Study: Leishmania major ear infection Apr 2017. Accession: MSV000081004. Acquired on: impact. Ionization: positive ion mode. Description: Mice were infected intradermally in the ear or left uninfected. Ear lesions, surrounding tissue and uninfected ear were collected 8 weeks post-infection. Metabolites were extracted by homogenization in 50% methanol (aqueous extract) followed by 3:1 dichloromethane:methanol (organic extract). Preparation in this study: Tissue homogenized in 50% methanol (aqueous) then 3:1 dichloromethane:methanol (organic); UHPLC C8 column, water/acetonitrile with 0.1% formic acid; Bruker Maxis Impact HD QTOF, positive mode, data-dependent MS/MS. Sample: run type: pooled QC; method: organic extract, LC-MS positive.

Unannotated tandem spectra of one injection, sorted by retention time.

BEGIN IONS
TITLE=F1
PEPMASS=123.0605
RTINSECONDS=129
79.0026 256
79.0237 112
79.0476 107
80.0566 999
85.9945 144
88.0129 102
96.0480 279
96.0867 102
104.0030 423
105.0754 256
106.9626 214
115.0099 205
115.9741 228
123.0609 651
END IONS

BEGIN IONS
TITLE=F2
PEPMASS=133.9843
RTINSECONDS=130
79.0019 156
94.9970 97
95.0767 132
104.0044 100
105.0395 68
106.0728 88
106.9682 94
108.0041 129
115.9730 71
124.9796 282
125.1546 123
125.9789 170
125.9961 71
133.9834 999
END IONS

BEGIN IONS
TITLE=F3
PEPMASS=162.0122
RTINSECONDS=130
84.9660 217
85.0738 92
96.9985 155
102.9732 87
105.0013 95
113.0081 76
116.0257 84
124.9792 323
133.9678 79
133.9870 296
134.0533 71
142.9887 999
146.9906 90
155.9828 71
END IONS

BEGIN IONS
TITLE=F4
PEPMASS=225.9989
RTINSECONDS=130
75.0046 113
108.0769 95
112.9803 98
114.9730 104
119.9612 134
138.9664 101
148.9558 98
156.9778 150
163.9427 98
174.9886 999
175.9876 137
184.9707 788
195.9158 125
206.0500 113
END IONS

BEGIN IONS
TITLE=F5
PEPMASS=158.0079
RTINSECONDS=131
79.0014 300
88.9641 60
90.9551 100
97.0132 336
106.9687 125
106.9980 280
116.9792 82
124.9779 392
125.0071 474
133.9863 796
134.9619 74
134.9869 104
135.9861 64
142.9898 999
END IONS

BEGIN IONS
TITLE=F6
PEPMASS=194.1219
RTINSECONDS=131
84.0884 60
84.9632 51
95.0544 66
107.0554 521
135.0497 999
136.0509 134
194.1207 505
END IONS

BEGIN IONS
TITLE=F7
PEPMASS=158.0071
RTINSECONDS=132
79.0040 999
88.9600 97
88.9953 99
90.9554 93
97.0143 812
97.9731 115
103.9993 271
106.9968 428
124.9727 143
125.0078 580
125.9796 108
133.9850 651
142.9890 964
143.9878 163
END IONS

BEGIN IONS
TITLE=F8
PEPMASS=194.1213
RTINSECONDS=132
79.0596 88
84.0879 55
105.0504 108
107.0549 999
108.0601 50
134.9460 104
135.0485 998
136.0503 140
140.9836 77
143.0215 67
147.0327 53
172.9746 63
188.9765 66
194.1217 495
END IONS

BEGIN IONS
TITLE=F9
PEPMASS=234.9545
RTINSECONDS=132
84.0869 189
88.0471 134
108.0912 145
110.0770 177
163.0974 142
166.9678 126
168.9306 169
174.9947 161
182.9405 130
198.9302 205
209.1530 134
216.9392 161
219.0697 126
234.9521 999
END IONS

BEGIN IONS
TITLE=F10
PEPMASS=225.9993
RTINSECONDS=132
84.0867 261
90.9546 132
91.0620 179
102.9791 151
110.0782 110
116.9781 295
136.0754 107
138.9681 364
148.9529 138
156.9811 141
174.9911 999
184.9716 399
185.9348 154
186.9619 148
END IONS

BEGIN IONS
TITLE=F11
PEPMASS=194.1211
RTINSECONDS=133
79.0606 40
97.9965 75
107.0547 377
120.0891 55
124.9756 42
135.0487 999
136.0529 79
168.9915 42
174.9897 71
194.1219 200
END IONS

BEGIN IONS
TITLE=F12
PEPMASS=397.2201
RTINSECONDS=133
84.0504 351
84.0876 999
86.1030 469
88.0442 156
95.0669 97
102.0602 181
110.0779 405
111.0978 120
112.0907 109
125.0782 104
129.1060 549
185.1678 161
226.1206 144
308.9098 109
END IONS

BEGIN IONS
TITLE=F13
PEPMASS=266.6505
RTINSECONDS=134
84.0878 999
85.0929 152
86.1035 642
95.0704 130
99.0650 113
110.0786 144
117.0627 196
121.0903 111
130.0701 459
132.0814 255
159.0955 216
170.0699 136
170.9657 113
204.1360 241
END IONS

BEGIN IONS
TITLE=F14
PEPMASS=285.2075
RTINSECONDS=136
84.0530 114
84.0870 999
85.0921 150
86.1029 625
87.1051 106
110.0780 559
120.0869 148
127.0883 103
129.1074 186
130.0755 103
170.0511 106
227.1498 101
234.9529 160
263.9042 103
END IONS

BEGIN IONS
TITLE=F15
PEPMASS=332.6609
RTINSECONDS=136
84.0526 332
84.0883 917
86.1031 486
91.0617 330
107.0567 102
110.0779 999
120.0863 461
129.1075 144
132.0878 112
136.0826 496
156.0780 150
169.1006 132
174.1406 104
235.1242 202
END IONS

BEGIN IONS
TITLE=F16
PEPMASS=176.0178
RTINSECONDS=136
79.0044 669
84.9662 999
97.0086 542
100.9531 298
105.9414 298
127.1449 308
128.9783 308
130.0845 351
135.0087 308
136.9577 287
148.9437 298
152.9598 287
153.9610 372
156.9594 425
END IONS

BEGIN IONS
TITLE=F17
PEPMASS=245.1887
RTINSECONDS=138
84.0559 112
84.0875 305
85.0341 410
86.1030 999
88.0283 156
110.0772 268
112.9958 105
123.0890 102
128.0444 132
185.9796 105
203.9202 125
215.0646 105
217.0613 115
234.9561 271
END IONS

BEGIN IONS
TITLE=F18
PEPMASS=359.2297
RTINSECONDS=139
84.0506 429
84.0860 318
85.0811 256
86.1031 999
102.0622 194
110.0760 326
120.0852 194
136.0811 235
141.1047 231
155.1116 219
171.0223 178
200.1433 326
209.0432 215
294.0762 198
END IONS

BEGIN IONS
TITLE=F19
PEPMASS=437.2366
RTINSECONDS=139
83.0696 88
84.0513 312
84.0881 249
86.1037 330
110.0763 296
120.0868 208
129.1037 111
130.0655 126
136.0817 78
146.0660 72
147.1201 97
148.0644 72
261.0486 75
437.2372 999
END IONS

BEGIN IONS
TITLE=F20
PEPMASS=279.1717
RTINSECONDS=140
86.1023 806
91.0638 164
120.0865 999
146.9886 180
169.9380 227
185.9270 218
187.9489 168
194.0814 172
196.9263 235
203.9397 176
204.9553 193
213.9301 248
236.9461 243
250.0342 180
END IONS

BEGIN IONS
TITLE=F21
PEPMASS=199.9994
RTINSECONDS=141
79.0036 182
79.0606 321
81.0764 160
122.9536 204
123.1231 151
125.0071 231
128.1477 160
140.9654 151
148.9556 182
158.9733 256
174.9924 188
175.9773 314
176.9834 999
194.9952 385
END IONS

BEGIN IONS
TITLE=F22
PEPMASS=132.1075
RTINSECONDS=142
79.0155 168
84.0910 123
85.0180 143
86.1032 999
88.0221 139
88.9497 111
95.0178 180
103.0587 111
107.0314 147
113.9716 160
115.9722 176
117.0460 139
122.0271 111
127.0585 111
END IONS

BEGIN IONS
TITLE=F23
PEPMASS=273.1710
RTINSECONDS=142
153.9166 77
155.0455 129
161.0101 80
168.1470 107
186.9967 80
200.9438 83
210.9534 96
214.1044 102
216.9234 80
216.9462 226
234.9557 597
252.9620 176
255.1569 88
273.1700 999
END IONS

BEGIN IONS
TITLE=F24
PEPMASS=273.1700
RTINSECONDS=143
84.9650 187
91.0592 109
120.9959 116
121.1045 160
133.0048 122
152.9558 109
158.9296 170
197.0518 116
216.9436 146
234.9539 673
243.9190 112
252.9688 245
269.9229 119
273.1697 999
END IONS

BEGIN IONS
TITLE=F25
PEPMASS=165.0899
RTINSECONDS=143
84.9661 999
91.0619 76
93.0749 83
94.0232 86
95.0148 369
102.9753 190
103.0098 86
107.0663 126
116.9893 76
120.9907 91
133.9746 94
142.9870 126
148.9958 73
157.0151 86
END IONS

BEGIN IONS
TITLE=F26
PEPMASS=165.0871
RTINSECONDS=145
75.0161 94
77.0492 107
84.9660 999
94.0089 88
95.0158 254
102.9758 270
103.0116 173
109.0695 91
120.9878 204
133.9863 264
138.0468 91
141.0526 94
142.9900 302
149.0118 104
END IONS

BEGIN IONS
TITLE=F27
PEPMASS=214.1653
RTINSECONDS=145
79.0270 467
81.0783 111
84.9659 999
92.0527 180
93.0478 115
100.0325 137
102.9762 331
116.9779 172
120.0466 101
145.0479 101
157.0235 223
173.0565 137
173.1348 111
201.9299 104
END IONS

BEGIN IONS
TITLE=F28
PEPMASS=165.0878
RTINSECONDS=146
84.9665 999
95.0156 434
96.0883 122
98.9972 138
102.9752 553
103.0113 221
116.9814 194
125.0092 134
125.9977 201
133.0631 122
133.9866 190
134.0670 122
142.9915 265
152.9973 197
END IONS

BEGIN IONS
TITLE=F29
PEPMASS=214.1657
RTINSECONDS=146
76.9974 124
79.0274 228
80.0316 104
84.9253 133
84.9669 999
95.0191 153
99.0699 110
102.9771 98
135.1230 104
143.9884 118
169.9406 110
170.0540 101
191.1514 211
210.9315 101
END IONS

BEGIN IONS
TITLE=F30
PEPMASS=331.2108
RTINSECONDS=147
79.0609 149
134.9439 129
136.0753 141
157.1494 161
184.9618 184
191.0324 129
204.9456 129
217.0898 157
237.0694 137
250.9808 157
261.0859 133
329.1748 180
329.1933 282
331.2097 999
END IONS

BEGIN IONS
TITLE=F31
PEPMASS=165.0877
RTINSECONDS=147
84.9676 999
86.0108 244
94.0096 91
95.0156 91
102.9769 626
109.0338 100
109.0705 91
114.9610 166
117.0035 94
120.9845 110
133.9873 110
138.9586 106
142.9892 379
143.0125 100
END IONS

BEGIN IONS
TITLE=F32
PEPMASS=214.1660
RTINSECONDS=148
75.0326 253
79.0279 999
80.0562 177
82.0849 128
84.9660 822
85.0547 135
95.0228 177
99.0681 146
108.0492 222
125.9928 125
173.1002 177
183.0060 128
193.9535 170
212.0376 146
END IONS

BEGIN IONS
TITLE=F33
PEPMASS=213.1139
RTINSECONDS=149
75.0323 115
79.0281 843
82.0723 104
84.9669 999
85.0532 141
95.0223 225
96.0135 95
115.0695 87
124.9991 101
131.0924 92
132.0764 101
162.9771 107
165.0052 92
170.0393 90
END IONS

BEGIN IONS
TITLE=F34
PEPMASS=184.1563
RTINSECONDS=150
84.0871 157
84.9696 262
85.0713 304
86.0661 157
116.9774 262
118.9673 143
134.9862 120
136.9592 138
138.9943 120
142.9952 230
143.9866 134
156.1434 999
164.0719 152
174.9824 124
END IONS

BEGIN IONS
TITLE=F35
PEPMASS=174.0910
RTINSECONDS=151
79.0287 154
80.0184 93
86.0086 302
95.0152 999
99.0108 103
103.0126 135
104.0181 125
115.0106 93
134.0741 307
147.0598 93
151.0755 326
152.9949 151
155.0082 93
159.0152 175
END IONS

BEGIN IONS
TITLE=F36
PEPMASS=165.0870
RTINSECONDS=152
78.0032 110
81.0638 87
84.9666 999
86.0018 100
89.0487 93
94.0083 110
95.0166 683
95.0915 97
98.9832 100
103.0122 161
107.0562 106
132.9725 206
138.9743 97
142.9887 151
END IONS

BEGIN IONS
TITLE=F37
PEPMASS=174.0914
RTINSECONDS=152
79.0249 196
86.0097 148
95.0151 999
95.0948 108
99.0101 146
102.0240 95
104.0168 88
114.0002 108
132.9617 118
142.0726 103
143.0959 95
151.0553 90
151.0739 183
152.9940 135
END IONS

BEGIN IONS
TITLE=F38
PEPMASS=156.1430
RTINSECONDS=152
74.9423 128
77.0061 289
81.9994 151
82.0705 147
86.0114 775
91.0589 252
95.0161 999
108.0539 211
116.9748 211
133.9847 142
142.9874 170
149.0157 147
150.9762 206
154.0460 160
END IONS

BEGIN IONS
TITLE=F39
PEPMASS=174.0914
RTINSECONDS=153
86.0099 164
95.0158 999
104.0174 62
116.9720 71
126.9988 76
128.9349 64
132.9775 78
133.0632 102
134.0738 71
134.9838 85
150.9725 93
151.0138 62
151.0777 116
168.9883 144
END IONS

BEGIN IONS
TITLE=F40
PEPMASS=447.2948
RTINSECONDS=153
86.9932 52
132.0098 54
133.0684 51
154.9451 44
172.9574 60
181.0384 48
201.9786 50
227.1074 46
234.9271 67
291.9255 73
333.1449 60
357.8755 52
445.2789 273
447.2938 999
END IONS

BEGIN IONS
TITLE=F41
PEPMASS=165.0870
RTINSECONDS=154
77.0008 82
79.0282 120
81.0797 99
84.9661 975
86.0095 470
88.0289 79
95.0155 999
100.9835 82
102.9764 313
103.0604 77
124.0915 125
132.9700 106
133.9857 108
160.9130 89
END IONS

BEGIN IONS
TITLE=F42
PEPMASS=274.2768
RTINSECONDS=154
84.9685 63
88.0819 193
95.0937 50
102.1000 114
106.0916 77
113.0684 52
175.0351 45
230.2509 61
234.9557 95
242.9128 43
247.0997 50
252.9652 52
257.2689 50
274.2790 999
END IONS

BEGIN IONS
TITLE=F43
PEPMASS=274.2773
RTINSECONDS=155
84.9670 121
86.0664 63
88.0827 227
97.0119 45
102.0982 127
131.0064 49
157.0109 59
168.9922 63
173.0179 75
198.9420 49
216.9400 64
234.9534 138
257.0940 49
274.2761 999
END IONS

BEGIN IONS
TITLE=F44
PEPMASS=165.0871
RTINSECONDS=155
76.9985 110
84.9676 999
86.0100 140
93.0456 110
93.0732 125
95.0161 558
95.0596 154
96.0151 136
101.0253 184
102.0246 143
102.9758 341
104.0191 125
133.9861 213
156.0688 107
END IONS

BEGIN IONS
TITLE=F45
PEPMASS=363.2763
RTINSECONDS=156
111.0967 160
121.0252 220
137.0138 683
138.9898 150
153.0082 126
155.0228 412
157.0043 126
171.0180 999
172.0193 247
182.9569 108
197.0827 117
233.0378 165
279.0296 129
346.8745 111
END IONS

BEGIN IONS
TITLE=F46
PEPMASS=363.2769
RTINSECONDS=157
75.0301 210
84.9664 168
121.0182 214
132.9725 196
136.9344 140
137.0114 382
138.9935 161
153.0076 568
155.0247 382
157.0023 186
171.0187 999
172.0226 140
274.9779 140
283.8900 144
END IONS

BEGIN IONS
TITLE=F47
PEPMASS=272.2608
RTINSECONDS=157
79.0608 189
81.0736 132
83.0933 123
88.0827 151
91.0619 101
95.0903 115
107.0898 71
168.9903 80
170.9626 82
224.2432 119
236.2391 113
254.2518 999
255.2552 132
256.2593 94
END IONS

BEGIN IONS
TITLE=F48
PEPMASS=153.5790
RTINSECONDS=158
79.0296 188
84.0214 175
95.0154 999
100.9436 167
103.0322 126
104.0203 208
114.9535 188
114.9954 175
132.9633 143
133.1752 126
134.9811 163
141.0136 179
142.0709 135
142.9857 135
END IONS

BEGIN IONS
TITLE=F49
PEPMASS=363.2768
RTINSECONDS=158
95.0955 252
121.0189 362
137.0128 999
138.0109 215
139.0294 179
153.0065 999
154.9482 188
155.0222 907
157.0017 220
171.0188 944
173.0165 229
186.9972 192
223.1022 197
251.1503 380
END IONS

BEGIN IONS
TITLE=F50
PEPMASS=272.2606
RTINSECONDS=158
79.0627 134
81.0767 416
82.0740 237
83.0296 170
83.0952 206
91.0645 134
93.0778 109
95.0916 154
109.1085 206
190.9638 134
224.2391 234
226.2533 232
254.2512 999
256.2603 120
END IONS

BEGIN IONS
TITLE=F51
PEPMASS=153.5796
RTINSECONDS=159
74.9853 78
77.0043 129
79.0283 49
86.0641 81
95.0153 999
100.0318 64
100.9774 59
103.0103 57
106.9704 55
114.9955 66
132.9661 70
134.9859 59
149.0014 112
151.0768 49
END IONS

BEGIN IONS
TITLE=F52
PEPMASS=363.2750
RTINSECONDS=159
75.0346 180
119.0033 114
121.0185 175
122.9962 148
137.0126 607
138.0143 132
153.0086 337
155.0224 697
156.0210 151
156.9964 122
171.0174 999
172.0167 127
173.0141 143
312.8854 132
END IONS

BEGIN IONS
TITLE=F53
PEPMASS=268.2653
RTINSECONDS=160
79.0640 151
81.0789 200
82.0715 173
83.0936 139
95.0914 148
96.0853 160
104.1157 173
124.1147 142
157.0036 210
193.0656 139
217.0706 142
238.2590 305
251.2623 151
268.2637 999
END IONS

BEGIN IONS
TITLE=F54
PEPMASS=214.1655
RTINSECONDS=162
75.0334 251
77.0124 274
79.0276 999
80.0262 156
81.0069 96
84.9655 277
93.0422 148
95.0227 194
99.0688 127
113.0863 80
117.0787 153
155.1283 83
173.1389 96
191.1468 173
END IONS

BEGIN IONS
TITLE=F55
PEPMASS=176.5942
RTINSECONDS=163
77.0053 151
86.0107 291
93.0197 60
95.0156 999
104.0210 59
116.9741 90
118.9519 55
134.9864 63
142.0743 100
151.0761 217
152.9952 65
159.0211 91
171.0026 67
173.0355 71
END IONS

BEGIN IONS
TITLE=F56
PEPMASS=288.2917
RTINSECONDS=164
79.0608 530
81.0766 999
95.0920 496
96.0960 196
104.1153 227
109.1081 380
170.9762 219
240.2674 457
253.2735 223
268.2645 457
269.2689 258
270.2814 826
271.2822 230
288.2924 396
END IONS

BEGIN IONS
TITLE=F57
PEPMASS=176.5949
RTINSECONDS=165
77.0065 109
79.0285 90
86.0106 487
95.0149 999
96.0144 97
103.0150 87
114.9580 93
116.9736 90
118.9896 70
151.0773 309
152.9901 58
159.0186 78
168.9882 63
169.0443 58
END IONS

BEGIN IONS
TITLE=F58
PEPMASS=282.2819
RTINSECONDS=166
82.0721 261
84.0894 120
104.1158 146
108.0571 167
108.0900 146
148.9113 141
151.0314 129
154.9503 189
178.0324 120
193.9707 184
226.9807 129
264.2691 163
271.9016 150
282.2814 999
END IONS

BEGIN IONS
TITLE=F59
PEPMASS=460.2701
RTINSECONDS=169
85.0352 52
91.0617 108
105.0773 88
107.0919 520
108.0947 50
111.0467 44
119.0649 69
119.0909 999
120.0908 74
133.0705 52
135.0855 384
154.9460 40
184.0803 41
END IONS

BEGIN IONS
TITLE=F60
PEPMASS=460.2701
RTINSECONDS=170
84.9664 41
91.0562 49
105.0744 110
107.0912 500
108.0940 46
117.0757 81
119.0690 64
119.0913 999
120.0952 128
135.0849 237
136.0895 59
184.0779 70
384.8681 43
415.2116 82
END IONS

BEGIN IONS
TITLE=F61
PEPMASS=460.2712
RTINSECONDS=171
91.0629 107
93.0754 81
105.0743 107
107.0926 493
108.0961 84
119.0912 999
135.0856 323
136.9605 66
149.0140 78
154.9476 178
190.9665 114
216.9820 131
243.2218 60
323.0900 73
END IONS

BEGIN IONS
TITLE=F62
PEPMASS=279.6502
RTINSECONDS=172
86.1033 750
98.9907 313
104.1137 419
118.9258 293
125.0054 930
136.9353 487
154.9488 403
172.9568 565
180.9601 441
184.0770 999
190.9663 544
198.9699 172
216.9827 174
240.1046 193
END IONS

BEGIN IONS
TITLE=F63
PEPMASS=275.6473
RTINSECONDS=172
86.1029 999
95.0910 147
104.1126 321
124.9698 147
128.9881 157
136.9349 255
154.9446 150
172.9547 339
183.9150 199
184.0796 398
190.9615 224
198.9739 150
216.9811 150
269.0088 175
END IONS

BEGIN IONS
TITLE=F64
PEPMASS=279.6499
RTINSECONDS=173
86.1029 999
104.1139 742
118.9264 321
125.0056 636
131.0056 186
136.9356 803
154.9456 793
172.9571 615
180.9597 214
184.0764 608
190.9665 552
198.9736 368
216.9803 370
240.1030 198
END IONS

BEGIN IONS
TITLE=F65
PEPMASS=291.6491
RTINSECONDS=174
79.0614 233
86.1033 805
91.0618 234
98.9902 306
104.1125 999
105.0503 225
125.0035 554
136.9365 561
154.9447 463
172.9576 703
184.0780 700
190.9666 566
198.9704 383
216.9787 378
END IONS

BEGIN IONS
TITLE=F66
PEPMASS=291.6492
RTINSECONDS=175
86.1037 957
91.0608 467
98.9902 270
104.1128 999
118.9266 407
125.0050 843
136.9360 615
154.9455 781
162.9515 289
172.9560 540
184.0765 934
190.9671 884
198.9712 597
216.9825 490
END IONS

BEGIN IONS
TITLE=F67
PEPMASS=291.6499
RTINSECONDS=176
79.0613 335
86.1033 849
91.0616 297
104.1128 824
118.9268 510
125.0058 524
136.9361 581
154.9461 819
172.9557 575
180.9622 362
184.0782 999
190.9669 585
198.9737 458
216.9825 475
END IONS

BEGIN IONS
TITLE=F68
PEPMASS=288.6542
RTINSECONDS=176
86.1037 791
91.0621 192
104.1120 639
118.9254 354
125.0060 403
136.9366 634
149.0167 203
154.9461 573
172.9572 475
184.0771 999
190.9657 517
198.9730 343
216.9791 258
228.9811 246
END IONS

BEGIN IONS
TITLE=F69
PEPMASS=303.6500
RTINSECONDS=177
79.0610 260
86.1045 999
91.0633 565
104.1128 754
118.9267 295
125.0020 274
131.0042 267
136.9371 537
154.9474 256
166.0690 224
172.9560 384
184.0780 430
190.9657 643
216.9799 299
END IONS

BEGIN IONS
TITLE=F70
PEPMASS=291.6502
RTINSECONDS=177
86.1040 984
91.0606 336
104.1123 999
112.9963 290
118.9274 288
125.0054 475
136.9368 811
154.9465 758
162.9505 417
172.9556 451
180.9620 443
184.0776 714
190.9682 470
216.9829 651
END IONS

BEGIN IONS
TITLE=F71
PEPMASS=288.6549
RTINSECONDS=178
86.1032 629
104.1134 999
112.9974 205
118.9245 169
125.0054 548
136.9362 707
154.9459 688
162.9487 204
172.9564 591
184.0780 956
190.9675 780
198.9722 351
216.9836 447
228.9818 185
END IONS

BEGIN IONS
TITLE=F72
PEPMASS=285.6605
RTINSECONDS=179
86.1031 691
104.1125 934
112.9967 396
118.9263 291
125.0046 222
136.9351 681
139.0364 230
154.9488 428
172.9552 373
180.9649 200
184.0766 999
190.9646 349
198.9699 296
216.9795 400
END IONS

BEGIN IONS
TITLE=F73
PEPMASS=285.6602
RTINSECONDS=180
81.0773 146
86.1046 366
104.1122 999
112.9969 226
125.0050 237
131.0076 409
136.9364 592
154.9462 464
172.9566 597
180.9583 213
184.0777 618
190.9642 605
192.9588 155
216.9803 181
END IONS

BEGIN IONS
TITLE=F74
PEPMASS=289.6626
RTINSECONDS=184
86.1019 759
98.9910 234
104.1128 807
125.0049 323
131.0074 224
136.9367 583
154.9448 541
162.9502 237
172.9554 608
180.9616 304
184.0773 999
190.9669 695
198.9754 208
216.9836 355
END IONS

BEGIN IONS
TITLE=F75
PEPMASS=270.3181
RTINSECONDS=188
83.0910 68
85.1079 85
104.1127 157
118.9274 131
136.9389 451
154.9453 320
167.0916 76
168.9568 59
172.9560 265
173.1075 61
174.9942 59
190.9651 141
206.0463 63
270.3171 999
END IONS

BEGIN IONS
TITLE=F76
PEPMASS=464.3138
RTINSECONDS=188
79.0633 119
81.0776 299
84.0899 108
93.0731 71
98.9901 194
110.1042 99
125.0019 117
136.9348 94
155.0175 147
190.9649 107
192.9632 79
292.3040 999
310.3123 256
464.3109 552
END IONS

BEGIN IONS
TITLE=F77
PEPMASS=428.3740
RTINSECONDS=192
79.0609 84
85.0356 999
86.1030 136
118.9253 80
136.9344 99
166.0632 92
172.9545 143
190.9659 246
196.9269 180
198.9715 133
274.9821 92
345.2376 75
379.2248 78
428.3757 187
END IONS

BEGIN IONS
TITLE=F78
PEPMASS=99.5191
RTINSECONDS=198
74.9445 125
75.0066 154
88.0136 212
88.0267 129
89.0099 108
92.9568 212
97.0162 999
98.0152 487
END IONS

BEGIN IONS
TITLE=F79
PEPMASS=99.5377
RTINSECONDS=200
79.0229 275
80.0036 82
83.1108 56
88.0110 265
89.0092 209
92.9565 87
94.9483 173
95.0122 122
96.9458 102
97.0173 999
98.0116 280
END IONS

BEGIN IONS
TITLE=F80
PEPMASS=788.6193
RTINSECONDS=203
86.1034 194
125.0050 133
184.0771 999
185.0797 53
END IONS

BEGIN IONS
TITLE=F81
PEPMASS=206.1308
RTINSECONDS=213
79.0557 110
84.9672 999
95.0896 110
98.9804 93
102.9756 185
119.0076 257
125.9694 97
127.0182 143
136.1106 105
143.0068 105
149.0616 101
166.9924 105
172.1214 126
186.9956 118
END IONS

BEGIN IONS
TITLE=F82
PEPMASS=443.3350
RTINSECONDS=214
86.1012 175
154.9450 182
169.0030 82
172.9576 235
184.0766 146
190.9654 252
197.9691 89
231.9941 75
320.1814 73
320.8940 91
326.2132 84
345.2362 75
378.8398 75
443.3346 999
END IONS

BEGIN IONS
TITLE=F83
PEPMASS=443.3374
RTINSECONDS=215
81.0766 135
86.1035 240
105.0486 105
109.1101 115
136.9352 200
139.0346 87
153.0230 130
154.9466 100
172.9548 227
180.9617 135
190.9660 302
216.9839 122
330.3848 95
443.3329 999
END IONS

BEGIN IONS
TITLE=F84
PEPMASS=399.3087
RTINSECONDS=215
86.1027 579
102.9751 142
136.9373 336
154.9469 247
192.9675 142
216.9854 174
220.9669 150
240.0319 166
260.9140 125
319.1906 133
331.2127 138
337.2068 125
339.2273 315
399.3102 999
END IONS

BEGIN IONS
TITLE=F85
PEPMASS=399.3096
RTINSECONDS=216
79.0630 189
81.0742 206
86.1035 662
125.0087 299
136.9351 302
147.0025 220
154.9465 302
184.0759 172
185.0861 199
190.9707 196
216.9803 209
337.2079 216
339.2224 295
399.3059 999
END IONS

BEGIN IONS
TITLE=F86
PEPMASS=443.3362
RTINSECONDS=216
86.1022 159
120.9861 66
131.0028 119
135.0857 74
154.9433 146
184.0778 128
190.9654 148
198.9717 76
313.2015 103
321.7097 68
355.2239 78
357.2057 76
376.2117 91
443.3359 999
END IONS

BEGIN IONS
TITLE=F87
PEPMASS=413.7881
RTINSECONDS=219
86.1031 775
125.0035 465
136.9349 420
148.0138 245
163.0220 424
172.9551 400
180.9604 265
184.0824 391
190.9691 351
321.2132 355
331.2109 277
339.2240 999
355.2176 265
357.2300 603
END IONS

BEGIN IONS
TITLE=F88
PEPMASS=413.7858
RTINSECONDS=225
81.0784 356
86.1031 999
118.9227 226
125.0032 314
136.9376 432
146.9987 180
154.9474 375
172.9555 647
190.9669 379
321.2122 280
339.2195 616
340.2278 299
357.2330 352
370.8839 203
END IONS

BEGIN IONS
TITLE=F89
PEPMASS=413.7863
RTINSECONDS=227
79.0612 226
86.1030 732
110.9799 309
118.9292 267
125.0033 200
172.9545 242
180.9676 270
190.9667 226
337.2068 420
338.2144 223
339.2246 999
340.2252 220
357.2365 232
359.2505 232
END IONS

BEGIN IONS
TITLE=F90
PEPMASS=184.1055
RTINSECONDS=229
95.0206 136
97.9725 150
102.9711 136
103.0309 160
116.9779 999
117.9862 488
118.0340 141
118.9689 131
123.0534 150
126.9701 253
131.0237 131
143.9617 145
156.0159 136
157.1076 127
END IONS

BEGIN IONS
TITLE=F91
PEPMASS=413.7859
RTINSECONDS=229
86.1024 472
97.9738 358
98.9888 289
125.0052 417
136.9349 321
137.0022 362
154.9439 568
163.0219 316
172.9581 426
180.9698 289
339.2230 999
340.2252 344
357.2324 578
367.1935 399
END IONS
